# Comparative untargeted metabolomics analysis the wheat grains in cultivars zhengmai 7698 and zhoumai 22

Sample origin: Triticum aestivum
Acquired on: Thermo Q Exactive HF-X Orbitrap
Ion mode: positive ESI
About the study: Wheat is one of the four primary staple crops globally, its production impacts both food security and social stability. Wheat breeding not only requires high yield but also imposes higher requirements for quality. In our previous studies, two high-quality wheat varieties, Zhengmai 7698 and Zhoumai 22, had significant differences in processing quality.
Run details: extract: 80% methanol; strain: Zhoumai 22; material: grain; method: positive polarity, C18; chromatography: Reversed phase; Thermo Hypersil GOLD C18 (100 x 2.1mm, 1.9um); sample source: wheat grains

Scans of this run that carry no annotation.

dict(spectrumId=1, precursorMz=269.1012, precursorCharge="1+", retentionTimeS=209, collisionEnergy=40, ms2={136.0616: 1000, 137.0663: 827})

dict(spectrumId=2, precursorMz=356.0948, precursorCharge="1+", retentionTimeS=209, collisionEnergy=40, ms2={83.9598: 62, 137.1023: 62, 217.2518: 481, 300.9687: 145, 356.0955: 1000})

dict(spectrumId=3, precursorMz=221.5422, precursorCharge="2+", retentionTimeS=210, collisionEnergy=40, ms2={58.0659: 1000, 74.0606: 50, 90.9483: 41, 104.1073: 137, 148.0760: 61, 160.0757: 55, 161.9612: 35, 163.9772: 42, 175.9774: 40, 217.3064: 63})

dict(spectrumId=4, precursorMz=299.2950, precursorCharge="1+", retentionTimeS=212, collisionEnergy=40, ms2={57.0706: 262, 69.0707: 137, 71.0861: 228, 83.0860: 170, 85.1014: 141, 86.0968: 182, 140.0681: 124, 152.0689: 123, 272.8543: 156, 299.2956: 1000})

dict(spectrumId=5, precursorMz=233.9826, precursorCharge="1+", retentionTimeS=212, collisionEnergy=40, ms2={84.9602: 125, 131.0002: 861, 143.9951: 210, 159.9903: 194, 164.9564: 260, 177.9563: 143, 186.0057: 157, 188.0216: 1000, 206.0324: 286, 216.7817: 237})

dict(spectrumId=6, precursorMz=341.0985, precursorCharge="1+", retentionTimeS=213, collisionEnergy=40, ms2={57.0706: 199, 104.9928: 164, 109.1015: 149, 127.0116: 125, 135.8900: 149, 210.0022: 142, 245.0394: 129, 297.1100: 167, 300.9809: 150, 341.0981: 1000})

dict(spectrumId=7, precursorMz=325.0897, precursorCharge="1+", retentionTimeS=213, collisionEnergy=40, ms2={83.0163: 97, 86.0970: 105, 144.8394: 83, 215.7873: 1000, 233.0594: 98, 251.0735: 115, 251.1064: 110, 300.9439: 169, 300.9813: 176, 325.0883: 941})

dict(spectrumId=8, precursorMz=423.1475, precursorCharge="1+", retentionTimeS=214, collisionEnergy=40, ms2={85.0629: 13, 142.0968: 15, 161.8249: 17, 261.0952: 24, 423.1473: 1000})

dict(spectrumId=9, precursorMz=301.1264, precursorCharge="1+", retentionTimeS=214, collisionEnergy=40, ms2={55.9349: 106, 67.0788: 97, 75.9609: 105, 84.9599: 94, 214.8124: 1000, 214.8382: 289, 258.0529: 236, 286.0445: 111})

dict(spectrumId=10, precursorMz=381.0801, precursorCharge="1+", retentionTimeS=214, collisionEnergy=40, ms2={199.8972: 112, 202.0398: 97, 215.0126: 1000, 215.0389: 339, 241.9670: 94, 300.9404: 135, 300.9755: 367, 335.0625: 108, 353.0760: 117, 381.0775: 579})

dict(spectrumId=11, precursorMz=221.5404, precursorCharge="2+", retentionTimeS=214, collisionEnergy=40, ms2={58.0659: 1000, 74.0607: 42, 104.1074: 150, 111.0804: 36, 148.0758: 54, 160.0759: 63, 175.0878: 64, 175.9768: 43, 193.1592: 32, 217.7413: 60})

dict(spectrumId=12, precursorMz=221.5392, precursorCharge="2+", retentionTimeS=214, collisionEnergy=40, ms2={58.0659: 1000, 74.0608: 54, 90.9479: 37, 104.1073: 128, 148.0758: 70, 158.0602: 46, 160.0756: 56, 175.0868: 60, 175.9762: 42, 218.6167: 54})

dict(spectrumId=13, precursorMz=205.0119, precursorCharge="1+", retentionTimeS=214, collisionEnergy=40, ms2={58.0659: 1000, 108.0812: 34, 146.0602: 32, 190.9965: 57, 205.0130: 34})

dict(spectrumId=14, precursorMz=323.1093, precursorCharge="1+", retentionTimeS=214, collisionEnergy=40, ms2={190.8729: 204, 208.8845: 455, 218.8683: 1000, 225.0130: 240, 258.8647: 250, 276.8741: 371, 300.9485: 210, 308.9003: 714, 309.9006: 206, 323.1113: 374})

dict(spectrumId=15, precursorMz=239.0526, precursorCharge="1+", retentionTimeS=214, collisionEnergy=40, ms2={67.0547: 509, 81.0706: 561, 84.9601: 582, 86.0969: 641, 95.0860: 568, 136.0758: 1000, 181.9179: 566, 210.8841: 883, 224.9286: 806, 239.0526: 564})

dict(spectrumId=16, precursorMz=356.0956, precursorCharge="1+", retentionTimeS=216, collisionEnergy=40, ms2={60.9984: 34, 97.9740: 26, 103.9362: 27, 142.1658: 29, 223.0402: 36, 300.9671: 192, 313.8819: 36, 325.2816: 35, 356.0955: 1000})

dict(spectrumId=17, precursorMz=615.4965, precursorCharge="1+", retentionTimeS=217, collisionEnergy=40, ms2={64.9739: 100, 82.0688: 109, 112.0889: 119, 216.2645: 1000, 300.9730: 279, 615.4956: 914})

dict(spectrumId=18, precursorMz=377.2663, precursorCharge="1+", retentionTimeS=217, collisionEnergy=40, ms2={86.0969: 321, 218.9370: 999, 232.8299: 230, 251.1368: 200, 253.1401: 181, 300.9697: 417, 333.8135: 217, 377.2683: 1000})

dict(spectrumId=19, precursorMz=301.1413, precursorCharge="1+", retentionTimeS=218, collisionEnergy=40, ms2={51.9187: 378, 91.0857: 477, 136.1592: 458, 139.0394: 559, 174.1065: 461, 224.2330: 481, 227.9976: 456, 258.0530: 1000, 273.0292: 546, 286.0465: 863})

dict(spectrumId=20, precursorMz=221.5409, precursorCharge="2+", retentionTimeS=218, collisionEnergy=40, ms2={58.0659: 1000, 74.0607: 42, 104.1074: 154, 148.0756: 54, 158.0602: 71, 160.0762: 56, 175.0871: 112, 175.9766: 52, 202.8957: 45, 216.8316: 67})

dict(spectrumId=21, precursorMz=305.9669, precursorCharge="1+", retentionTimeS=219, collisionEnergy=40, ms2={55.9350: 38, 67.0549: 31, 72.9379: 39, 98.0604: 37, 174.0388: 1000, 232.0040: 40, 234.9913: 145, 300.9667: 54, 303.9881: 56})

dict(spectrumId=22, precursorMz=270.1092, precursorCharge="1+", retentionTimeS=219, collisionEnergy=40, ms2={55.9352: 154, 57.9356: 135, 72.0815: 154, 113.8704: 156, 136.0619: 1000, 137.0651: 271, 181.0497: 134, 183.9130: 199, 196.9211: 141, 255.8815: 275})

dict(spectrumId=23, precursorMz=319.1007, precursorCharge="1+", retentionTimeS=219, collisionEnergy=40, ms2={142.0163: 432, 144.0317: 257, 157.0471: 175, 178.9722: 238, 204.9884: 311, 217.0484: 183, 219.0640: 317, 221.0194: 1000, 223.0603: 191, 275.1266: 511})

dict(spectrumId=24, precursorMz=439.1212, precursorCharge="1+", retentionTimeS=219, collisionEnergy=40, ms2={214.1654: 258, 214.2050: 1000, 214.2416: 414, 248.7507: 189, 300.9528: 357, 439.1212: 938})

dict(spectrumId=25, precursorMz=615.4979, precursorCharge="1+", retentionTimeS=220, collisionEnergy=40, ms2={146.8261: 126, 159.0968: 113, 218.0416: 833, 261.2870: 117, 300.9639: 247, 400.8824: 128, 490.2923: 117, 615.4950: 1000})

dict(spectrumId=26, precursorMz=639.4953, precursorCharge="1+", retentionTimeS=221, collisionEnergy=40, ms2={53.9304: 211, 148.0284: 254, 300.9557: 480, 639.4954: 1000})

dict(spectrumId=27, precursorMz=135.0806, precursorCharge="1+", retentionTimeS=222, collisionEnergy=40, ms2={55.9351: 437, 58.9435: 567, 72.9377: 269, 75.9459: 241, 84.9603: 331, 90.9479: 240, 91.9405: 369, 92.9481: 177, 104.9484: 1000, 106.9639: 428})

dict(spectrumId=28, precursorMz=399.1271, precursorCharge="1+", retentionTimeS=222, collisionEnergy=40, ms2={81.9675: 59, 159.1474: 59, 213.9283: 63, 244.8750: 58, 300.9695: 193, 324.1274: 60, 399.1269: 1000})

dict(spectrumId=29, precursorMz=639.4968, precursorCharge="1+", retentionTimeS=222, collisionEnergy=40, ms2={162.9549: 179, 300.9545: 302, 400.0646: 176, 639.4928: 1000})

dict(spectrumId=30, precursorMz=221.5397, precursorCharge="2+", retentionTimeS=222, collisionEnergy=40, ms2={58.0659: 1000, 74.0607: 52, 104.1074: 136, 130.0652: 59, 148.0758: 65, 158.0604: 122, 160.0760: 54, 175.0872: 158, 175.9769: 54, 217.8322: 56})
